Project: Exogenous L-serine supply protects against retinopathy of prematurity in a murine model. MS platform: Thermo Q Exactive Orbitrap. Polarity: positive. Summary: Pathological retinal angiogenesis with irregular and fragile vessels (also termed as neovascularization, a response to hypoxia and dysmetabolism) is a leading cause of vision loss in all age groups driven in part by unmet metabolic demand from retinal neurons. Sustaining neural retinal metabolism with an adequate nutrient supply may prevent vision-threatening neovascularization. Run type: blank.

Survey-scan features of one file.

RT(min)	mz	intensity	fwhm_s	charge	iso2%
0.16	87.044	3.6e4	10	-	-
0.16	326.842	2.3e4	6	-	-
0.16	536.164	2.2e4	18	1	-
0.16	357.146	1.5e4	59	-	-
0.16	136.112	1.4e4	167	-	-
0.16	116.107	1.4e4	19	-	-
0.16	108.057	1.3e4	6	-	-
0.16	238.164	1.2e4	9	-	-
0.16	83.086	1.1e4	15	-	-
0.16	114.044	1.1e4	7	-	-
0.16	369.223	1.1e4	9	-	-
0.16	385.177	1.1e4	163	-	-
0.16	151.086	8.0e3	10	-	-
0.16	98.097	7.4e3	9	-	-
0.16	145.133	6.7e3	11	-	-
0.16	164.106	6.5e3	6	-	-
0.16	125.107	6.2e3	7	-	-
0.16	304.174	6.2e3	11	-	-
0.16	233.978	5.8e3	7	-	-
0.16	106.065	5.7e3	6	-	-
0.16	155.106	5.6e3	21	-	-
0.18	167.106	3.8e4	10	-	-
0.18	194.885	3.7e4	25	-	-
0.18	144.949	3.0e4	10	-	-
0.18	195.087	2.5e4	21	-	-
0.18	151.096	2.2e4	11	-	-
0.18	74.085	2.1e4	19	-	-
0.18	174.127	2.0e4	46	-	-
0.18	185.117	1.8e4	15	-	-
0.18	101.060	1.5e4	163	-	-
0.18	138.055	1.1e4	59	-	-
0.18	195.137	1.0e4	21	-	-
0.18	196.883	9.4e3	10	-	-
0.18	80.027	9.3e3	6	-	-
0.18	105.070	8.0e3	115	-	-
0.18	79.022	8.0e3	7	-	-
0.18	343.130	7.7e3	23	-	-
0.18	180.101	6.6e3	17	-	-
0.18	234.911	6.6e3	11	-	-
0.18	235.977	5.8e3	9	-	-
0.18	197.116	5.6e3	6	-	-
0.21	139.017	1.7e4	55	-	-
0.21	202.143	1.4e4	13	-	-
0.21	181.121	1.1e4	14	-	-
0.21	185.153	9.4e3	30	-	-
0.21	375.213	6.5e3	11	-	-
0.21	84.678	6.3e3	11	-	-
0.21	193.143	5.8e3	17	-	-
0.24	145.013	3.6e4	10	-	-
0.24	364.268	2.4e4	160	-	-
0.24	104.107	2.3e4	47	-	-
0.24	111.080	1.4e4	15	-	-
0.24	153.090	1.4e4	15	-	-
0.24	149.096	8.6e3	17	-	-
0.24	172.133	7.2e3	42	-	-
0.24	78.358	7.2e3	15	-	-
0.24	144.138	6.8e3	14	-	-
0.24	214.252	6.7e3	21	-	-
0.24	550.627	6.6e3	30	-	-
0.24	133.997	5.8e3	11	-	-
0.24	197.153	5.6e3	12	-	-
0.26	303.215	3.4e4	61	1	-
0.26	213.159	1.1e4	102	-	-
0.26	114.113	9.2e3	104	-	-
0.26	137.096	7.5e3	11	-	-
0.26	213.184	7.2e3	29	-	-
0.26	124.112	6.8e3	10	-	-
0.26	169.133	6.4e3	15	-	-
0.26	211.132	6.2e3	29	-	-
0.28	157.169	1.7e4	166	-	-
0.28	97.065	1.6e4	25	-	-
0.28	109.065	9.2e3	31	-	-
0.28	125.096	8.2e3	100	-	-
0.28	151.111	7.9e3	13	-	-
0.28	123.117	7.0e3	45	-	-
0.28	183.137	6.6e3	10	-	-
0.28	174.112	6.3e3	25	-	-
0.28	241.215	5.9e3	15	-	-
0.28	309.226	5.7e3	13	-	-
0.30	111.044	1.3e4	144	-	-
0.30	139.075	8.9e3	52	-	-
0.30	121.101	7.2e3	57	-	-
0.30	610.182	7.1e3	19	-	-
0.32	147.055	1.2e4	161	-	-
0.32	229.143	1.1e4	47	-	-
0.32	119.081	1.1e4	19	-	-
0.32	73.065	8.6e3	38	-	-
0.32	354.161	8.3e3	18	-	-
0.32	129.054	8.3e3	55	-	-
0.32	310.130	7.7e3	20	-	-
0.32	206.024	7.6e3	57	-	-
0.32	368.424	6.6e3	75	-	-
0.32	140.010	6.4e3	19	-	-
0.32	244.190	6.0e3	19	-	-
0.32	242.283	5.5e3	8	-	-
0.35	144.950	3.5e4	20	-	-
0.35	217.106	1.3e4	47	-	-
0.35	320.242	1.2e4	30	-	-
0.35	273.060	1.1e4	151	-	-
0.35	96.081	9.6e3	161	-	-
0.35	114.069	9.2e3	20	-	-
0.35	164.136	8.9e3	83	-	-
0.35	279.231	8.4e3	32	-	-
0.35	157.085	7.3e3	21	-	-
0.35	174.159	6.8e3	21	-	-
0.35	235.168	6.2e3	9	-	-
0.35	153.127	5.9e3	12	-	-
0.35	348.245	5.9e3	36	-	-
0.37	124.039	1.7e4	25	-	-
0.39	84.045	4.2e4	170	-	-
0.39	130.061	4.1e4	32	-	-
0.39	167.092	3.9e4	7	-	-
0.39	151.097	3.5e4	17	-	-
0.39	155.092	3.2e4	8	-	-
0.39	144.076	2.9e4	9	-	-
0.39	103.087	2.7e4	13	-	-
0.39	129.066	2.3e4	14	-	-
0.39	115.050	2.2e4	8	-	-
0.39	102.055	1.8e4	46	-	-
0.39	168.076	1.8e4	9	-	-
0.39	99.075	1.7e4	20	-	-
0.39	176.093	1.3e4	9	-	-
0.39	191.092	1.2e4	26	-	-
0.39	225.097	9.4e3	25	-	-
0.39	153.065	8.1e3	32	-	-
0.41	83.050	1.1e4	63	-	-
0.41	345.096	9.0e3	65	-	-
0.41	78.358	6.9e3	25	-	-
0.41	259.117	6.1e3	36	-	-
0.41	263.080	5.8e3	47	-	-
0.43	145.097	1.5e4	17	-	-
0.43	87.092	6.1e3	10	-	-
0.43	159.157	5.9e3	8	-	-
0.46	114.128	1.1e4	41	-	-
0.46	170.153	9.6e3	156	-	-
0.46	113.054	9.3e3	159	-	-
0.46	141.091	6.6e3	29	-	-
0.48	126.091	1.9e4	164	-	-
0.48	227.200	6.0e3	24	-	-
0.50	259.122	1.1e4	154	-	-
0.50	203.138	8.6e3	158	-	-
0.50	124.112	7.2e3	14	-	-
0.50	152.070	6.2e3	26	-	-
0.50	279.100	6.2e3	42	-	-
0.50	144.138	6.0e3	16	-	-
0.50	188.092	6.0e3	9	-	-
0.52	135.101	6.0e3	25	-	-
0.52	228.195	5.6e3	10	-	-
0.54	156.076	4.5e4	5	-	-
0.54	141.077	4.4e4	5	-	-
0.54	89.071	3.7e4	7	-	-
0.54	155.092	3.2e4	5	-	-
0.54	170.092	3.1e4	7	-	-
0.54	153.077	3.1e4	7	-	-
0.54	91.051	2.7e4	7	-	-
0.54	116.082	2.7e4	5	-	-
0.54	142.061	2.5e4	5	-	-
0.54	179.092	2.5e4	7	-	-
0.54	131.081	2.3e4	5	-	-
0.54	99.067	1.8e4	8	-	-
0.54	142.097	1.8e4	8	-	-
0.54	197.102	1.7e4	16	-	-
0.54	182.092	1.3e4	20	-	-
0.54	161.082	1.1e4	22	-	-
0.54	113.046	8.6e3	8	-	-
0.54	150.026	7.2e3	92	-	-
0.54	225.195	6.8e3	71	-	-
0.54	354.164	6.7e3	37	-	-
0.59	138.058	1.1e4	158	-	-
0.59	415.210	7.2e3	39	-	-
0.59	98.097	6.5e3	32	-	-
0.59	251.046	6.4e3	43	-	-
0.59	187.143	5.7e3	16	-	-
0.59	171.100	5.7e3	34	-	-
0.61	78.359	7.6e3	39	-	-
0.61	169.085	5.9e3	12	-	-
0.63	179.106	7.9e3	46	-	-
0.63	664.455	7.2e3	74	-	-
0.63	145.133	5.6e3	12	-	-
0.65	180.159	5.8e3	29	-	-
0.67	155.081	1.0e4	40	-	-
0.67	159.157	5.8e3	28	-	-
0.70	257.954	1.3e4	154	-	-
0.70	221.850	5.7e3	44	-	-
0.72	114.069	8.6e3	17	-	-
0.72	420.318	8.4e3	157	-	-
0.72	259.189	5.9e3	84	-	-
0.72	118.032	5.8e3	33	-	-
0.74	144.950	3.6e4	8	-	-
0.74	267.108	1.0e4	157	-	-
0.74	314.268	7.5e3	20	-	-
0.74	533.441	5.9e3	34	-	-
0.74	150.054	5.5e3	33	-	-
0.76	750.561	1.4e4	163	-	-
0.76	292.070	6.0e3	26	-	-
0.79	196.883	7.8e3	114	-	-
0.79	177.127	6.5e3	95	-	-
0.79	93.070	6.1e3	33	-	-
0.79	264.036	5.5e3	11	-	-
0.81	156.101	9.1e3	160	-	-
0.81	200.073	6.7e3	35	-	-
0.81	244.190	6.5e3	53	-	-
0.83	311.257	6.3e3	40	-	-
0.83	78.358	6.1e3	12	-	-
0.85	342.974	7.3e3	22	-	-
0.85	127.075	7.3e3	144	-	-
0.85	200.127	6.9e3	129	-	-
0.85	343.130	6.0e3	21	-	-
0.87	721.643	9.7e3	157	-	-
0.87	638.570	6.2e3	49	-	-
0.87	149.096	5.8e3	11	-	-
0.87	293.067	5.5e3	7	-	-
0.90	297.021	8.0e3	151	-	-
0.90	124.112	7.5e3	9	-	-
0.90	311.261	6.7e3	29	-	-
0.90	121.031	6.1e3	24	-	-
0.92	421.334	8.5e3	156	-	-
0.92	586.539	6.8e3	12	-	-
0.92	236.909	6.4e3	32	-	-
0.96	140.010	6.7e3	29	-	-
0.96	252.996	5.6e3	46	-	-
0.98	249.024	2.6e4	161	-	-
0.98	191.110	7.1e3	49	-	-
0.98	136.075	5.8e3	12	-	-
1.00	313.272	1.3e4	152	-	-
1.00	202.179	1.1e4	133	-	-
1.00	388.341	8.4e3	59	-	-
1.00	751.564	7.5e3	127	-	-
1.00	420.951	6.9e3	57	-	-
1.00	141.091	6.8e3	21	-	-
1.00	251.046	6.5e3	9	-	-
1.00	369.350	6.4e3	29	-	-
1.03	372.149	8.5e3	30	-	-
1.03	228.195	6.5e3	27	-	-
1.03	240.997	6.5e3	17	-	-
1.05	147.012	1.7e4	13	-	-
1.05	365.047	1.1e4	154	-	-
1.05	199.984	7.6e3	149	-	-
1.07	144.951	2.8e4	9	-	-
1.07	146.948	1.2e4	9	-	-
1.07	74.086	7.9e3	9	-	-
1.07	591.495	6.0e3	24	-	-
1.07	550.627	6.0e3	18	-	-
1.09	293.067	6.0e3	27	-	-
1.11	204.013	6.3e3	33	-	-
1.16	139.086	4.4e4	5	-	-
1.16	164.081	4.4e4	5	-	-
1.16	168.076	4.2e4	7	-	-
1.16	129.066	4.2e4	5	-	-
1.16	150.066	4.1e4	7	-	-
1.16	184.107	3.9e4	5	-	-
1.16	111.067	3.8e4	5	-	-
1.16	187.003	3.8e4	5	-	-
1.16	144.076	3.7e4	5	-	-
1.16	209.102	3.6e4	7	-	-
1.16	127.061	3.6e4	5	-	-
1.16	175.097	3.6e4	7	-	-
1.16	161.082	3.5e4	4	-	-
1.16	158.092	3.5e4	5	-	-
1.16	220.118	3.5e4	5	-	-
1.16	115.050	3.4e4	5	-	-
1.16	169.071	3.4e4	8	-	-
1.16	111.080	3.4e4	7	-	-
1.16	154.060	3.3e4	7	-	-
1.16	143.081	3.3e4	5	-	-
1.16	121.076	3.2e4	7	-	-
1.16	116.082	3.1e4	5	-	-
1.16	107.060	3.0e4	5	-	-
1.16	145.097	3.0e4	5	-	-
1.16	99.092	3.0e4	5	-	-
1.16	155.081	2.9e4	5	-	-
1.16	120.056	2.9e4	7	-	-
1.16	103.050	2.7e4	5	-	-
1.16	139.050	2.6e4	7	-	-
1.16	101.035	2.6e4	5	-	-
1.16	129.102	2.4e4	5	-	-
1.16	172.071	2.2e4	24	-	-
1.16	93.045	2.1e4	8	-	-
1.16	153.065	2.0e4	5	-	-
1.16	202.108	2.0e4	5	-	-
1.16	252.108	1.9e4	31	-	-
1.16	225.097	1.9e4	5	-	-
1.16	141.102	1.8e4	9	-	-
1.16	150.077	1.8e4	7	-	-
1.16	87.092	1.5e4	5	-	-
1.16	114.055	1.4e4	56	-	-
1.16	89.035	1.1e4	5	-	-
1.16	132.055	6.3e3	12	-	-
1.18	187.143	6.6e3	39	-	-
1.18	121.011	6.0e3	17	-	-
1.20	123.117	6.5e3	22	-	-
1.20	68.050	5.6e3	26	-	-
1.22	172.042	7.4e3	41	-	-
1.24	144.950	4.0e4	9	-	-
1.24	146.947	1.7e4	28	-	-
1.24	350.076	6.3e3	36	-	-
1.24	354.163	5.8e3	9	-	-
1.24	144.138	5.6e3	36	-	-
1.29	369.350	6.5e3	14	-	-
1.31	89.071	4.4e4	6	-	-
1.31	145.014	3.3e4	7	-	-
1.31	116.082	3.2e4	6	-	-
1.31	155.092	3.2e4	6	-	-
1.31	103.087	2.7e4	6	-	-
1.31	131.081	2.4e4	6	-	-
1.31	72.045	2.2e4	23	-	-
1.31	144.076	2.1e4	8	-	-
1.31	145.097	2.1e4	7	-	-
1.31	103.050	2.1e4	10	-	-
1.31	91.051	1.7e4	11	-	-
1.31	158.092	1.7e4	11	-	-
1.31	182.092	7.8e3	14	-	-
1.31	184.060	7.1e3	18	-	-
1.31	182.117	6.1e3	15	-	-
1.31	229.235	6.1e3	61	-	-
1.31	172.133	5.8e3	30	-	-
1.38	140.010	5.5e3	12	-	-
1.40	250.085	1.1e4	152	-	-
1.40	179.977	7.6e3	147	-	-
1.40	228.195	6.5e3	12	-	-
1.40	69.894	5.6e3	12	-	-
1.43	145.013	4.1e4	48	-	-
1.43	169.133	7.6e3	65	-	-
1.43	135.101	7.6e3	89	-	-
1.43	638.570	7.5e3	93	-	-
1.43	318.937	7.4e3	14	-	-
1.43	121.031	5.6e3	12	-	-
1.45	124.112	8.3e3	89	-	-
1.47	144.951	3.2e4	14	-	-
1.47	194.103	8.9e3	6	-	-
1.47	74.086	8.7e3	12	-	-
1.47	224.044	6.7e3	72	-	-
1.47	84.679	6.5e3	16	-	-
1.50	145.013	3.8e4	4	-	-
1.50	208.127	1.1e4	163	-	-
1.56	311.261	7.2e3	100	-	-
1.56	314.268	5.5e3	20	-	-
1.61	157.085	6.3e3	18	-	-
1.61	342.974	6.1e3	40	-	-
1.61	345.096	5.6e3	37	-	-
1.61	304.174	5.5e3	36	-	-
1.63	144.949	3.9e4	12	-	-
1.63	121.011	6.9e3	20	-	-
1.63	73.065	6.4e3	40	-	-
1.63	237.169	5.7e3	9	-	-
1.67	198.987	1.1e4	151	-	-
1.67	354.405	6.6e3	85	-	-
1.67	722.646	5.5e3	21	-	-
1.70	284.330	1.2e4	132	-	-
1.70	292.074	7.9e3	32	-	-
1.70	263.080	6.5e3	73	-	-
1.72	136.075	8.8e3	96	-	-
1.72	179.106	7.3e3	101	-	-
1.74	235.060	1.7e4	158	-	-
1.74	100.647	5.5e3	67	-	-
1.76	680.478	8.1e3	102	-	-
1.76	84.679	6.7e3	22	-	-
1.78	304.247	7.6e3	126	-	-
1.78	586.539	6.9e3	13	-	-
1.78	225.126	6.5e3	49	-	-
1.78	343.130	6.3e3	42	-	-
1.78	282.047	6.3e3	73	-	-
1.78	88.459	6.2e3	149	-	-
1.81	115.087	4.0e4	5	-	-
1.81	131.081	4.0e4	7	-	-
1.81	168.112	3.9e4	5	-	-
1.81	175.097	3.9e4	5	-	-
1.81	139.086	3.7e4	5	-	-
1.81	195.087	3.6e4	7	-	-
1.81	168.076	3.5e4	8	-	-
1.81	164.081	3.3e4	5	-	-
1.81	139.061	3.3e4	5	-	-
1.81	184.107	3.2e4	5	-	-
1.81	150.066	3.1e4	5	-	-
1.81	120.056	3.1e4	9	-	-
1.81	161.082	3.0e4	7	-	-
1.81	141.065	3.0e4	5	-	-
1.81	142.061	2.9e4	5	-	-
1.81	99.092	2.8e4	5	-	-
1.81	182.092	2.7e4	10	-	-
1.81	155.081	2.5e4	5	-	-
1.81	111.067	2.5e4	7	-	-
1.81	121.076	2.5e4	9	-	-
1.81	143.081	2.4e4	9	-	-
1.81	127.061	2.2e4	7	-	-
1.81	111.080	2.1e4	5	-	-
1.81	100.087	1.7e4	5	-	-
1.81	150.077	1.6e4	5	-	-
1.81	145.097	1.5e4	7	-	-
1.81	133.076	1.3e4	16	-	-
1.81	173.080	1.2e4	26	-	-
1.81	191.128	1.1e4	9	-	-
1.81	142.086	8.9e3	154	-	-
1.81	125.107	8.5e3	8	-	-
1.81	78.358	6.7e3	64	-	-
1.81	133.062	6.5e3	10	-	-
1.81	84.064	6.2e3	8	-	-
1.83	532.438	1.7e4	81	-	-
1.83	236.909	7.2e3	92	-	-
1.83	252.996	6.5e3	67	-	-
